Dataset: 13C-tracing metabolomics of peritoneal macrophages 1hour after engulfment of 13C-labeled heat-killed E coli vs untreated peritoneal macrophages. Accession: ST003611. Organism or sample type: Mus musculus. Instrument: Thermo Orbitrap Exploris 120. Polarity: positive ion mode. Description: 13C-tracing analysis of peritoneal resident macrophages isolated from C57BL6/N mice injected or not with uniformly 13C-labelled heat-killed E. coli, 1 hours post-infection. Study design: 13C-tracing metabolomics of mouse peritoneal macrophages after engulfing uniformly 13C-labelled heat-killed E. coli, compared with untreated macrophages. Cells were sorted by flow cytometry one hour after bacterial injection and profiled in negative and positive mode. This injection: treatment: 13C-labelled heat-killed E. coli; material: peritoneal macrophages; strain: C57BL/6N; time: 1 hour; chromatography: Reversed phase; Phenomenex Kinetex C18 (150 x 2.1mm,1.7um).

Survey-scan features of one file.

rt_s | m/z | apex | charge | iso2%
158 | 101.071 | 8.3e5 | - | -
158 | 112.087 | 6.7e5 | - | -
158 | 153.114 | 5.6e5 | - | -
158 | 123.079 | 2.8e5 | - | -
158 | 99.092 | 2.8e5 | - | -
158 | 113.108 | 2.4e5 | - | -
158 | 129.066 | 2.1e5 | - | -
158 | 131.082 | 1.9e5 | - | -
158 | 70.065 | 1.4e5 | - | -
158 | 101.108 | 1.3e5 | - | -
158 | 114.103 | 1.3e5 | - | -
158 | 152.118 | 1.2e5 | - | -
158 | 703.544 | 1.2e5 | - | -
158 | 125.107 | 1.2e5 | - | -
158 | 192.124 | 1.2e5 | - | -
158 | 179.093 | 1.0e5 | - | -
158 | 558.319 | 8.6e4 | - | -
158 | 801.553 | 7.6e4 | - | -
158 | 127.087 | 7.1e4 | - | -
158 | 142.134 | 6.2e4 | - | -
158 | 700.573 | 6.5e5 | 1 | 10
158 | 163.098 | 4.3e5 | - | -
158 | 140.082 | 4.1e5 | - | -
158 | 115.050 | 2.7e5 | - | -
158 | 136.087 | 2.6e5 | - | -
158 | 407.847 | 2.3e5 | 2 | -
158 | 138.103 | 2.2e5 | - | -
158 | 95.061 | 2.0e5 | - | -
158 | 98.072 | 1.3e5 | - | -
158 | 177.113 | 8.0e4 | - | -
158 | 663.466 | 7.2e4 | - | -
158 | 743.071 | 7.2e4 | - | -
159 | 113.071 | 1.1e6 | - | -
159 | 97.076 | 9.7e5 | - | -
159 | 101.071 | 8.0e5 | - | -
159 | 101.035 | 7.4e5 | - | -
159 | 111.092 | 6.2e5 | - | -
159 | 151.098 | 3.2e5 | - | -
159 | 74.060 | 2.6e5 | - | -
159 | 165.113 | 2.3e5 | - | -
159 | 149.082 | 2.0e5 | - | -
159 | 107.061 | 1.7e5 | - | -
159 | 96.068 | 1.5e5 | - | -
159 | 161.082 | 1.3e5 | - | -
159 | 125.071 | 1.3e5 | - | -
159 | 103.087 | 1.2e5 | - | -
159 | 142.098 | 1.2e5 | - | -
159 | 148.087 | 1.0e5 | - | -
159 | 169.145 | 9.9e4 | - | -
159 | 179.129 | 9.9e4 | - | -
159 | 190.109 | 9.1e4 | - | -
159 | 167.093 | 9.0e4 | - | -
159 | 137.082 | 8.5e4 | - | -
159 | 150.103 | 8.4e4 | - | -
159 | 748.619 | 7.8e4 | - | -
159 | 170.093 | 7.0e4 | - | -
159 | 336.326 | 7.0e4 | - | -
159 | 311.164 | 2.2e5 | 1 | -
159 | 614.484 | 1.7e5 | 1 | -
159 | 658.511 | 1.3e5 | 1 | -
159 | 554.393 | 8.1e4 | - | -
159 | 619.439 | 1.1e5 | - | -
160 | 336.311 | 4.5e5 | 1 | -
160 | 319.284 | 2.9e5 | 1 | -
160 | 90.009 | 6.0e4 | - | -
160 | 726.541 | 2.6e5 | - | -
160 | 570.458 | 2.2e5 | 1 | -
160 | 407.436 | 8.6e4 | - | -
160 | 480.309 | 1.6e5 | 1 | -
160 | 575.413 | 1.2e5 | 1 | -
160 | 345.257 | 9.7e4 | - | -
160 | 420.764 | 8.0e4 | - | -
160 | 744.495 | 6.1e4 | - | -
160 | 124.087 | 9.0e5 | - | -
160 | 113.071 | 6.9e5 | - | -
160 | 101.071 | 4.6e5 | - | -
160 | 531.387 | 1.6e5 | 1 | -
160 | 367.239 | 1.3e5 | - | -
160 | 99.014 | 8.7e4 | - | -
161 | 297.240 | 5.7e5 | 1 | -
161 | 275.258 | 9.7e4 | - | -
161 | 502.498 | 6.4e4 | - | -
161 | 89.507 | 9.8e5 | - | -
161 | 223.988 | 8.0e5 | - | -
161 | 154.990 | 6.6e5 | - | -
161 | 110.522 | 3.5e5 | - | -
161 | 109.023 | 2.3e5 | - | -
161 | 130.533 | 1.9e5 | - | -
161 | 482.288 | 1.8e5 | 1 | -
161 | 723.516 | 1.4e5 | - | -
161 | 111.522 | 1.4e5 | - | -
161 | 527.435 | 8.8e4 | - | -
161 | 118.528 | 8.0e4 | - | -
161 | 119.014 | 6.1e4 | - | -
161 | 790.560 | 1.0e5 | - | -
161 | 449.156 | 8.0e4 | - | -
161 | 280.263 | 7.8e4 | - | -
161 | 400.338 | 6.2e4 | - | -
162 | 399.764 | 2.0e5 | 2 | -
162 | 205.017 | 1.2e5 | - | -
162 | 394.338 | 1.1e5 | - | -
162 | 113.964 | 2.1e5 | - | -
162 | 97.515 | 7.7e4 | - | -
162 | 407.756 | 1.4e5 | - | -
162 | 427.246 | 6.8e4 | - | -
163 | 722.512 | 3.2e5 | - | -
163 | 398.842 | 2.1e5 | - | -
163 | 300.290 | 1.7e5 | - | -
163 | 727.546 | 1.3e5 | - | -
163 | 216.151 | 1.1e5 | - | -
163 | 224.988 | 8.6e4 | - | -
163 | 160.074 | 8.2e4 | - | -
163 | 124.087 | 1.0e6 | - | -
163 | 110.071 | 9.9e5 | - | -
163 | 99.056 | 9.9e5 | - | -
163 | 113.071 | 8.3e5 | - | -
163 | 87.092 | 6.6e5 | - | -
163 | 850.251 | 6.8e4 | - | -
163 | 89.008 | 6.3e4 | - | -
163 | 366.808 | 6.0e4 | - | -
163 | 130.522 | 6.0e4 | - | -
164 | 111.020 | 1.3e6 | - | -
164 | 774.544 | 5.9e5 | 1 | -
164 | 112.520 | 7.8e4 | - | -
164 | 705.581 | 7.8e5 | - | -
164 | 200.972 | 1.2e5 | - | -
164 | 692.524 | 6.8e4 | - | -
164 | 851.253 | 6.4e4 | 1 | -
164 | 789.548 | 6.0e4 | - | -
164 | 482.405 | 3.6e5 | 1 | -
164 | 526.432 | 2.3e5 | - | -
164 | 353.294 | 8.6e4 | - | -
164 | 800.673 | 6.5e4 | - | -
164 | 87.092 | 1.3e6 | - | -
164 | 99.056 | 1.3e6 | - | -
164 | 128.118 | 1.2e6 | - | -
164 | 126.103 | 1.0e6 | - | -
164 | 101.071 | 8.9e5 | - | -
164 | 111.092 | 7.7e5 | - | -
164 | 112.087 | 6.5e5 | - | -
164 | 153.113 | 5.2e5 | - | -
164 | 508.304 | 3.9e5 | 1 | -
164 | 487.361 | 3.0e5 | 1 | -
164 | 113.108 | 2.3e5 | - | -
164 | 86.080 | 2.2e5 | - | -
164 | 129.066 | 1.7e5 | - | -
164 | 131.082 | 1.7e5 | - | -
164 | 70.065 | 1.2e5 | - | -
164 | 125.107 | 9.7e4 | - | -
165 | 357.147 | 1.3e6 | 1 | 5
165 | 443.334 | 1.1e6 | 1 | 5
165 | 438.379 | 7.2e5 | 1 | -
165 | 398.174 | 1.5e5 | - | -
165 | 181.988 | 6.3e4 | - | -
165 | 342.278 | 6.3e4 | - | -
165 | 544.340 | 3.2e5 | 1 | -
165 | 422.384 | 1.7e5 | - | -
165 | 195.123 | 7.6e4 | - | -
165 | 182.962 | 6.0e4 | - | -
165 | 776.560 | 4.2e5 | - | -
165 | 377.326 | 4.0e5 | 1 | -
165 | 530.286 | 7.2e4 | - | -
165 | 813.547 | 6.4e4 | - | -
165 | 350.327 | 1.2e6 | - | -
165 | 333.300 | 2.6e5 | - | -
165 | 378.358 | 2.1e5 | 1 | -
165 | 425.135 | 1.6e5 | - | -
165 | 376.342 | 1.1e5 | - | -
165 | 357.803 | 1.0e5 | - | -
165 | 706.583 | 9.2e4 | - | -
166 | 311.256 | 2.4e5 | 1 | -
166 | 151.096 | 2.3e5 | - | -
166 | 425.287 | 1.0e5 | - | -
166 | 199.180 | 6.8e4 | - | -
166 | 568.340 | 8.3e4 | - | -
167 | 407.346 | 3.9e5 | - | -
167 | 455.334 | 6.7e4 | - | -
167 | 126.103 | 1.2e6 | - | -
167 | 111.092 | 9.2e5 | - | -
167 | 112.087 | 6.9e5 | - | -
167 | 153.113 | 5.8e5 | - | -
167 | 151.098 | 3.6e5 | - | -
167 | 123.079 | 3.3e5 | - | -
167 | 138.103 | 2.9e5 | - | -
167 | 155.129 | 2.6e5 | - | -
167 | 165.113 | 2.5e5 | - | -
167 | 113.108 | 2.5e5 | - | -
167 | 475.363 | 2.2e5 | - | -
167 | 167.129 | 2.2e5 | - | -
167 | 450.379 | 2.1e5 | 1 | -
167 | 70.065 | 2.0e5 | - | -
167 | 101.108 | 1.8e5 | - | -
167 | 142.098 | 1.7e5 | - | -
167 | 109.076 | 1.6e5 | - | -
167 | 125.107 | 1.4e5 | - | -
167 | 152.118 | 1.4e5 | - | -
167 | 169.145 | 1.3e5 | - | -
167 | 473.357 | 1.2e5 | 1 | -
167 | 96.068 | 1.2e5 | - | -
167 | 137.082 | 1.2e5 | - | -
